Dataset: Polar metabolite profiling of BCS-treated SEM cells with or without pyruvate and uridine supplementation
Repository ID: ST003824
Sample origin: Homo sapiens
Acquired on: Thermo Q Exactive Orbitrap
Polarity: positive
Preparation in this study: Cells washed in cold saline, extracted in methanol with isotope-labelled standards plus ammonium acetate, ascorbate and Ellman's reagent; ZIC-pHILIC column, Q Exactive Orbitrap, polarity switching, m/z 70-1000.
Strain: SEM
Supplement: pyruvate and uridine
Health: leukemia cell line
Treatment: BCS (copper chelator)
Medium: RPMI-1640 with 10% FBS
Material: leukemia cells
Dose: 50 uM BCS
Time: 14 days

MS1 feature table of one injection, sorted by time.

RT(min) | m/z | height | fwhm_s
7.29 | 136.021 | 2.5e5 | 286
7.29 | 174.997 | 2.1e5 | 12
7.29 | 327.157 | 2.1e5 | 15
7.29 | 481.112 | 1.6e5 | 13
7.29 | 244.093 | 1.3e5 | 9
7.29 | 256.175 | 8.6e4 | 159
7.29 | 100.075 | 7.8e4 | 84
7.29 | 200.128 | 7.5e4 | 68
7.29 | 79.021 | 7.4e4 | 47
7.29 | 71.085 | 6.9e4 | 30
7.29 | 421.320 | 6.8e4 | 54
7.29 | 168.065 | 6.1e4 | 31
7.29 | 462.144 | 6.0e4 | 13
7.29 | 71.085 | 5.9e4 | 16
7.29 | 114.055 | 5.7e4 | 35
7.29 | 499.065 | 5.7e4 | 16
7.29 | 207.159 | 5.3e4 | 56
7.29 | 180.101 | 5.0e4 | 77
7.29 | 112.075 | 5.0e4 | 10
7.29 | 185.153 | 4.9e4 | 10
7.29 | 172.169 | 4.0e4 | 9
7.31 | 331.000 | 2.3e5 | 120
7.31 | 121.087 | 2.2e5 | 13
7.31 | 157.097 | 1.5e5 | 15
7.31 | 155.045 | 1.5e5 | 10
7.31 | 150.127 | 1.1e5 | 108
7.31 | 89.059 | 9.6e4 | 160
7.31 | 359.252 | 8.1e4 | 15
7.31 | 138.091 | 7.9e4 | 71
7.31 | 537.165 | 7.8e4 | 25
7.31 | 684.194 | 7.6e4 | 51
7.31 | 74.072 | 6.5e4 | 10
7.31 | 193.158 | 6.4e4 | 60
7.31 | 279.179 | 6.3e4 | 33
7.31 | 333.171 | 6.0e4 | 10
7.31 | 759.212 | 5.8e4 | 19
7.31 | 368.262 | 5.3e4 | 9
7.31 | 315.121 | 5.1e4 | 19
7.31 | 179.106 | 5.0e4 | 9
7.31 | 291.081 | 4.8e4 | 9
7.31 | 94.065 | 4.7e4 | 18
7.31 | 356.277 | 4.6e4 | 59
7.34 | 152.047 | 4.8e5 | 192
7.34 | 366.049 | 1.5e5 | 16
7.34 | 231.133 | 1.4e5 | 9
7.34 | 778.507 | 1.3e5 | 18
7.34 | 356.121 | 1.3e5 | 13
7.34 | 501.388 | 1.2e5 | 16
7.34 | 190.049 | 9.6e4 | 81
7.34 | 307.112 | 8.7e4 | 19
7.34 | 73.065 | 7.5e4 | 171
7.34 | 193.133 | 6.8e4 | 30
7.34 | 252.996 | 6.6e4 | 159
7.34 | 308.278 | 5.8e4 | 15
7.36 | 146.117 | 2.4e5 | 10
7.36 | 83.060 | 2.2e5 | 138
7.36 | 122.089 | 2.0e5 | 16
7.36 | 199.180 | 1.7e5 | 226
7.36 | 213.123 | 1.3e5 | 71
7.36 | 101.107 | 1.3e5 | 34
7.36 | 321.127 | 1.3e5 | 21
7.36 | 228.086 | 8.1e4 | 13
7.36 | 197.044 | 7.8e4 | 39
7.36 | 330.007 | 7.6e4 | 42
7.36 | 164.143 | 6.8e4 | 60
7.36 | 122.049 | 6.5e4 | 12
7.36 | 184.112 | 5.7e4 | 50
7.36 | 143.081 | 5.5e4 | 39
7.36 | 128.107 | 5.2e4 | 12
7.36 | 396.965 | 5.1e4 | 7
7.39 | 170.096 | 2.1e5 | 424
7.39 | 115.039 | 2.0e5 | 21
7.39 | 158.092 | 1.8e5 | 12
7.39 | 172.152 | 1.4e5 | 160
7.39 | 721.500 | 1.2e5 | 105
7.39 | 152.016 | 9.8e4 | 65
7.39 | 178.159 | 8.1e4 | 68
7.39 | 229.081 | 7.1e4 | 33
7.39 | 235.153 | 6.6e4 | 156
7.39 | 309.040 | 6.5e4 | 15
7.39 | 127.061 | 6.4e4 | 44
7.39 | 109.101 | 6.3e4 | 13
7.39 | 261.242 | 5.6e4 | 39
7.39 | 204.122 | 5.4e4 | 27
7.39 | 284.098 | 5.2e4 | 56
7.39 | 236.997 | 5.1e4 | 48
7.39 | 400.241 | 4.3e4 | 12
7.41 | 144.138 | 1.3e5 | 122
7.41 | 246.060 | 7.0e4 | 16
7.41 | 367.047 | 6.5e4 | 15
7.41 | 310.175 | 5.8e4 | 12
7.41 | 685.194 | 4.9e4 | 15
7.41 | 159.112 | 4.5e4 | 12
7.44 | 122.096 | 4.3e5 | 256
7.44 | 241.154 | 3.9e5 | 18
7.44 | 157.169 | 9.8e4 | 102
7.44 | 323.107 | 9.3e4 | 15
7.44 | 312.113 | 6.9e4 | 45
7.44 | 176.139 | 6.1e4 | 38
7.44 | 184.180 | 5.9e4 | 62
